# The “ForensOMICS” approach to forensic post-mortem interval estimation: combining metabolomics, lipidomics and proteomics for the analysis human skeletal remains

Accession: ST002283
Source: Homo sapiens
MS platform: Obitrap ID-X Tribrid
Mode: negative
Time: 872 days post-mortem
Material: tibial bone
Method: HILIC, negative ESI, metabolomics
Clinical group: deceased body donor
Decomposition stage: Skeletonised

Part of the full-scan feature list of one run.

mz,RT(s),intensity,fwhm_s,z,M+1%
597.450,202,8.2e4,24,-,-
411.232,202,7.5e4,5,-,-
1173.942,202,7.0e4,4,1,76
591.300,202,6.8e4,5,-,-
933.411,202,6.8e4,9,-,-
404.158,202,6.6e4,6,-,-
527.314,202,6.0e4,10,-,-
742.506,202,5.6e4,4,-,-
469.352,202,5.1e4,5,-,-
1141.918,202,4.8e4,9,-,-
711.478,202,4.8e4,7,-,-
701.457,202,4.8e4,5,-,-
633.433,202,4.6e4,9,-,-
512.176,202,4.2e4,7,-,-
423.346,203,3.0e5,5,1,28
381.193,203,2.6e5,6,1,17
691.534,203,1.7e5,8,-,-
405.302,203,1.7e5,7,1,30
593.294,203,1.7e5,2,-,-
541.445,203,1.4e5,7,-,-
475.155,203,9.1e4,6,-,-
687.576,203,9.0e4,4,-,-
422.111,203,8.7e4,6,-,-
412.341,203,8.2e4,10,-,-
885.679,203,7.6e4,16,-,-
1117.918,203,7.4e4,16,-,-
621.471,203,6.6e4,10,-,-
982.807,203,6.5e4,4,-,-
583.454,203,5.9e4,5,-,-
649.464,203,5.8e4,6,-,-
589.517,203,5.8e4,3,-,-
706.560,203,5.4e4,14,-,-
496.309,203,4.5e4,3,-,-
690.530,203,4.2e4,6,-,-
592.296,203,2.3e5,6,-,-
455.248,203,1.6e5,6,1,27
803.394,203,9.1e4,17,-,-
598.510,203,8.2e4,3,-,-
390.890,203,6.9e4,7,-,-
561.451,203,6.4e4,14,-,-
610.502,203,6.2e4,7,-,-
721.357,203,5.9e4,11,-,-
642.375,203,5.5e4,7,-,-
747.575,203,4.9e4,8,-,-
687.442,203,4.8e4,5,-,-
550.479,203,4.6e4,6,-,-
402.162,204,1.9e5,6,1,25
384.933,204,1.9e5,8,-,-
403.287,204,1.8e5,8,1,44
616.463,204,1.6e5,8,-,-
494.329,204,1.2e5,5,-,-
512.394,204,1.1e5,6,1,39
527.288,204,1.1e5,7,-,-
494.359,204,9.1e4,13,-,-
760.517,204,8.0e4,6,-,-
622.473,204,7.3e4,6,-,-
685.463,204,6.5e4,9,-,-
764.574,204,6.0e4,10,-,-
890.713,204,4.8e4,17,-,-
1142.922,204,4.8e4,4,-,-
439.377,204,4.6e4,4,-,-
479.158,204,4.5e4,3,-,-
877.674,204,2.6e5,9,1,54
569.335,204,2.1e5,9,-,-
659.400,204,2.0e5,13,-,-
545.314,204,1.5e5,7,1,33
627.518,204,1.4e5,7,1,56
452.921,204,1.3e5,8,-,-
642.480,204,1.3e5,8,-,-
431.362,204,1.2e5,5,1,31
498.423,204,1.0e5,8,-,-
692.540,204,1.0e5,8,-,-
477.156,204,9.8e4,6,-,-
597.509,204,9.4e4,4,-,-
605.477,204,8.9e4,9,-,-
511.174,204,8.7e4,10,-,-
474.156,204,7.7e4,5,-,-
687.479,204,7.5e4,8,-,-
517.387,204,6.4e4,7,-,-
1184.935,204,5.7e4,2,-,-
684.421,204,5.3e4,8,-,-
718.359,204,5.2e4,8,-,-
883.740,204,5.0e4,5,-,-
421.297,204,4.6e4,10,-,-
661.500,205,1.8e5,20,-,-
498.379,205,8.2e4,5,-,-
476.157,205,7.5e4,5,-,-
520.909,205,7.2e4,7,-,-
725.534,205,7.1e4,6,-,-
558.486,205,7.1e4,6,-,-
535.434,205,7.1e4,21,-,-
640.419,205,6.0e4,6,-,-
719.525,205,5.7e4,3,-,-
428.177,205,5.7e4,4,-,-
688.549,205,5.4e4,4,-,-
471.157,205,4.9e4,6,-,-
637.525,205,4.6e4,5,-,-
439.235,205,4.2e4,3,-,-
617.353,206,1.2e5,10,1,31
356.287,206,7.8e4,6,-,-
601.422,206,4.8e4,5,-,-
469.127,206,4.8e4,10,-,-
640.512,206,4.7e4,3,-,-
624.485,206,4.4e4,4,-,-
372.310,206,2.9e5,5,1,33
635.448,206,2.5e5,21,-,-
755.638,206,1.2e5,5,1,64
397.087,206,1.0e5,7,-,-
378.916,206,9.5e4,11,-,-
618.310,206,6.7e4,5,-,-
901.675,206,5.6e4,8,-,-
427.352,206,5.2e4,5,-,-
600.373,206,5.1e4,8,-,-
591.421,206,4.7e4,13,-,-
426.357,206,4.6e4,4,-,-
686.509,207,2.7e5,5,1,41
515.349,207,1.8e5,5,-,-
362.281,207,1.8e5,4,-,-
509.430,207,1.5e5,6,-,-
594.434,207,1.3e5,20,-,-
612.486,207,1.2e5,9,-,-
542.368,207,1.1e5,5,-,-
532.471,207,1.0e5,13,-,-
483.326,207,9.4e4,6,-,-
600.469,207,9.4e4,6,-,-
364.279,207,6.8e4,3,-,-
407.209,207,6.8e4,5,-,-
709.427,207,5.5e4,5,-,-
654.493,207,5.3e4,4,-,-
446.904,207,5.2e4,7,-,-
861.677,207,5.0e4,5,-,-
669.508,207,4.5e4,6,-,-
882.726,207,4.1e4,4,-,-
752.510,207,4.0e4,4,-,-
507.404,207,4.0e4,6,-,-
499.354,207,2.6e5,5,1,28
609.426,207,8.5e4,5,-,-
628.442,207,7.9e4,5,-,-
626.453,207,7.3e4,8,-,-
485.386,207,7.0e4,3,-,-
655.463,207,6.6e4,5,-,-
482.331,207,6.4e4,6,-,-
682.486,207,6.2e4,6,-,-
610.430,207,6.1e4,6,-,-
639.461,207,5.9e4,4,-,-
517.346,207,5.1e4,4,-,-
585.430,208,2.8e5,7,1,50
713.530,208,2.6e5,4,1,42
559.414,208,9.4e4,10,-,-
648.368,208,9.0e4,33,-,-
672.466,208,7.6e4,3,-,-
411.268,208,7.3e4,6,-,-
645.446,208,6.5e4,6,-,-
431.191,208,6.3e4,14,-,-
561.302,208,6.2e4,6,-,-
536.197,208,6.0e4,23,-,-
757.596,208,4.1e4,4,-,-
612.446,209,2.1e5,5,-,-
576.498,209,1.7e5,6,-,-
652.438,209,1.7e5,9,-,-
636.449,209,1.5e5,8,1,30
463.377,209,1.4e5,6,-,-
735.407,209,9.7e4,26,-,-
467.384,209,8.7e4,11,-,-
653.473,209,8.5e4,7,-,-
734.496,209,7.7e4,11,-,-
673.401,209,6.9e4,9,-,-
534.282,209,5.5e4,5,-,-
627.460,209,5.4e4,5,-,-
881.724,209,5.1e4,8,-,-
471.309,209,4.5e4,3,-,-
456.368,209,4.3e4,3,-,-
679.458,209,1.8e5,11,1,42
684.502,209,4.9e4,8,-,-
625.422,209,4.3e4,5,-,-
559.305,209,4.1e4,7,-,-
435.285,210,1.0e5,5,-,-
403.262,210,6.1e4,5,-,-
746.165,210,2.6e5,5,1,71
746.440,210,6.1e4,3,-,-
523.362,210,5.0e4,6,-,-
1183.926,210,4.8e4,15,1,83
719.147,211,2.9e5,6,1,73
418.294,211,1.9e5,6,1,38
408.266,211,1.1e5,5,-,-
653.434,211,7.8e4,12,-,-
756.466,211,6.9e4,14,-,-
728.446,211,5.5e4,4,-,-
736.410,211,4.6e4,21,-,-
410.263,211,4.2e4,5,-,-
624.355,211,9.2e4,5,-,-
451.377,211,5.8e4,5,-,-
443.339,211,5.4e4,8,-,-
593.611,211,4.8e4,7,-,-
453.368,212,3.0e5,6,1,26
733.490,212,1.2e5,13,-,-
527.369,212,8.0e4,8,-,-
470.359,212,7.9e4,11,-,-
751.464,212,7.0e4,11,-,-
594.551,212,5.6e4,3,-,-
